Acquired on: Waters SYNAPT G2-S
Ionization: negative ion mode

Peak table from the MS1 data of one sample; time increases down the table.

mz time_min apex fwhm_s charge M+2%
184.877 1.73 5.9e2 12 - -
237.091 1.75 1.7e3 10 1 -
150.916 1.77 7.9e2 24 - -
330.880 1.77 6.7e2 15 - -
340.868 1.77 4.4e2 25 - -
244.885 1.79 7.5e2 17 - -
251.079 1.82 5.7e2 9 - -
271.037 1.87 1.3e3 5 - -
203.050 1.87 6.7e2 7 - -
254.917 1.88 7.9e2 12 - -
166.910 1.88 7.1e2 33 - -
398.867 1.88 7.0e2 29 - -
518.869 1.88 6.3e2 33 - -
244.880 1.88 4.9e2 13 - -
267.097 1.88 4.4e2 15 - -
378.917 1.95 1.5e3 57 - -
452.922 1.95 1.3e3 57 - -
588.895 1.95 7.0e2 51 - -
582.879 1.95 5.5e2 24 - -
520.909 1.97 8.2e2 53 - -
244.888 1.97 4.9e2 24 - -
240.910 1.99 6.6e2 31 - -
298.943 1.99 5.2e2 40 - -
534.839 1.99 4.6e2 37 - -
153.017 2.00 1.7e3 7 - -
356.980 2.00 9.6e2 6 - -
492.952 2.00 7.2e2 6 - -
424.964 2.00 4.4e2 6 - -
221.005 2.02 2.1e3 6 1 -
288.992 2.02 8.9e2 7 - -
214.987 2.02 5.4e2 7 - -
131.035 2.02 4.7e2 5 - -
456.901 2.05 5.0e2 6 - -
340.865 2.05 4.4e2 5 - -
351.054 2.07 5.9e2 9 - -
204.981 2.13 4.3e3 8 1 7
489.024 2.13 8.3e2 6 - -
125.025 2.13 6.9e2 7 - -
244.885 2.15 5.3e2 8 - -
226.877 2.20 4.7e2 11 - -
639.980 2.25 5.9e2 16 - -
292.924 2.25 4.4e2 15 - -
255.135 2.27 5.3e2 14 - -
296.099 2.28 1.9e3 8 1 -
441.023 2.28 5.3e2 6 - -
244.880 2.30 4.7e2 5 - -
360.913 2.30 4.4e2 40 - -
134.047 2.32 1.8e3 8 - -
312.093 2.32 6.3e2 13 - -
266.089 2.33 8.9e2 9 - -
267.095 2.37 7.8e2 8 - -
245.113 2.37 4.4e2 5 - -
218.996 2.39 4.3e2 8 - -
369.037 2.41 5.0e2 21 - -
341.084 2.43 1.3e3 8 - -
339.130 2.43 4.7e2 6 - -
639.982 2.45 7.2e2 15 - -
316.005 2.48 4.9e2 5 - -
340.867 2.48 4.6e2 31 - -
435.854 2.50 4.9e2 81 - -
296.099 2.53 8.3e2 4 - -
633.964 2.53 5.1e2 17 - -
511.079 2.55 9.1e2 7 - -
368.033 2.60 3.7e3 23 - -
436.020 2.60 2.7e3 18 1 -
555.093 2.60 2.5e3 7 1 -
413.102 2.60 1.6e3 6 - -
103.056 2.60 1.4e3 9 - -
691.067 2.60 1.1e3 7 - -
430.003 2.60 1.0e3 17 - -
481.088 2.60 7.6e2 7 - -
565.977 2.60 6.5e2 13 - -
72.009 2.60 5.8e2 12 - -
263.997 2.60 5.2e2 11 - -
359.983 2.60 4.8e2 11 - -
685.048 2.60 4.7e2 9 - -
487.106 2.61 2.7e3 8 1 -
419.118 2.61 2.1e3 7 1 -
300.046 2.61 2.0e3 21 - -
362.016 2.61 1.6e3 19 1 -
276.085 2.61 1.6e3 8 - -
222.030 2.61 1.5e3 13 1 43
623.081 2.61 1.5e3 8 1 -
504.007 2.61 1.3e3 23 - -
497.990 2.61 1.3e3 10 1 -
606.179 2.61 1.3e3 5 - -
538.191 2.61 1.2e3 4 1 -
674.164 2.61 9.6e2 5 - -
304.116 2.61 7.8e2 7 - -
742.152 2.61 6.8e2 5 - -
549.077 2.61 6.4e2 6 - -
261.018 2.61 6.3e2 11 - -
617.063 2.61 6.0e2 10 - -
405.163 2.61 5.4e2 5 - -
310.001 2.61 5.2e2 11 - -
707.968 2.61 4.3e2 34 - -
284.000 2.61 4.2e2 8 - -
109.030 2.63 1.5e3 8 - -
571.995 2.63 1.0e3 34 - -
241.083 2.65 1.6e3 6 1 -
321.857 2.67 7.9e2 15 - -
331.091 2.67 5.8e2 4 - -
151.923 2.67 5.1e2 12 - -
508.063 2.72 1.3e3 6 - -
530.047 2.72 6.9e2 7 - -
271.874 2.72 5.8e2 22 - -
239.997 2.72 5.3e2 15 - -
202.017 2.72 4.6e2 7 - -
322.902 2.72 4.4e2 20 - -
340.867 2.75 4.5e2 43 - -
208.063 2.80 5.5e2 7 - -
144.046 2.81 1.4e3 7 - -
188.035 2.81 7.3e2 6 - -
582.879 2.81 5.7e2 47 - -
654.843 2.83 4.2e2 18 - -
244.889 2.85 4.3e2 12 - -
279.855 2.87 4.8e2 9 - -
249.064 2.88 5.9e2 4 - -
421.811 2.88 5.0e2 7 - -
271.076 2.88 4.7e2 5 - -
117.056 2.90 1.1e3 10 - -
217.017 2.90 6.4e2 5 - -
389.004 2.90 5.9e2 4 - -
185.043 2.92 1.1e3 11 - -
247.014 2.92 7.8e2 10 - -
321.017 2.92 6.7e2 7 - -
298.942 2.98 6.7e2 25 - -
397.858 2.98 5.0e2 11 - -
244.885 3.00 7.4e2 21 - -
197.044 3.00 4.5e2 18 - -
662.154 3.01 9.6e2 5 1 -
256.028 3.01 5.4e2 6 - -
286.090 3.05 3.9e3 4 1 -
308.072 3.05 1.5e3 5 - -
88.041 3.05 1.3e3 5 - -
240.086 3.05 9.4e2 4 - -
376.059 3.05 8.4e2 4 - -
302.055 3.05 8.0e2 3 - -
146.082 3.05 8.0e2 6 - -
422.064 3.05 6.6e2 4 - -
354.077 3.05 6.0e2 6 - -
444.046 3.05 5.8e2 5 - -
512.034 3.05 5.6e2 5 - -
243.046 3.05 5.3e2 10 - -
272.021 3.05 4.4e2 12 - -
230.997 3.07 9.5e2 8 - -
382.099 3.08 1.1e3 4 - -
492.195 3.08 9.3e2 8 1 -
93.035 3.10 9.8e2 7 - -
330.879 3.10 5.4e2 42 - -
190.928 3.10 4.6e2 12 - -
398.185 3.15 1.7e3 7 1 -
468.150 3.15 1.6e3 7 1 52
366.213 3.15 1.6e3 6 1 -
382.895 3.15 6.2e2 12 - -
254.918 3.15 5.3e2 20 - -
315.148 3.15 4.7e2 7 - -
265.027 3.15 4.4e2 9 - -
478.180 3.15 4.2e2 9 1 -
396.126 3.16 8.3e2 5 - -
525.206 3.16 5.8e2 8 - -
656.885 3.16 5.2e2 11 - -
178.933 3.16 4.4e2 40 - -
303.846 3.18 4.8e2 16 - -
489.231 3.20 4.0e3 10 1 11
310.930 3.20 1.3e3 38 - -
243.044 3.20 1.1e3 8 - -
455.246 3.20 5.3e2 6 - -
398.866 3.21 6.3e2 34 - -
171.012 3.23 5.2e2 6 - -
423.271 3.23 4.2e2 7 - -
243.880 3.25 2.0e3 251 - -
450.882 3.25 1.1e3 56 - -
206.043 3.27 6.1e2 4 - -
274.030 3.27 5.7e2 4 - -
184.061 3.27 4.2e2 9 - -
322.904 3.30 4.5e2 5 - -
323.088 3.33 3.2e3 6 1 -
128.018 3.36 6.2e2 7 - -
167.033 3.38 1.5e3 5 - -
235.021 3.38 9.9e2 7 - -
303.007 3.38 6.2e2 4 - -
435.854 3.38 4.7e2 18 - -
595.236 3.40 1.4e3 4 - -
675.087 3.45 7.3e2 3 - -
253.119 3.48 4.0e3 7 - -
321.106 3.48 1.2e3 6 - -
242.049 3.48 4.3e2 7 - -
407.848 3.51 4.9e2 19 - -
279.857 3.51 4.4e2 33 - -
540.038 3.58 8.4e2 5 - -
247.029 3.58 5.9e2 6 - -
258.041 3.60 1.3e3 4 - -
142.051 3.60 4.7e2 4 - -
293.051 3.65 3.5e3 6 1 -
429.154 3.65 2.2e3 5 - -
475.030 3.65 2.1e3 6 - -
407.044 3.65 2.0e3 6 - -
361.039 3.65 1.6e3 8 1 -
339.057 3.65 1.6e3 6 1 14
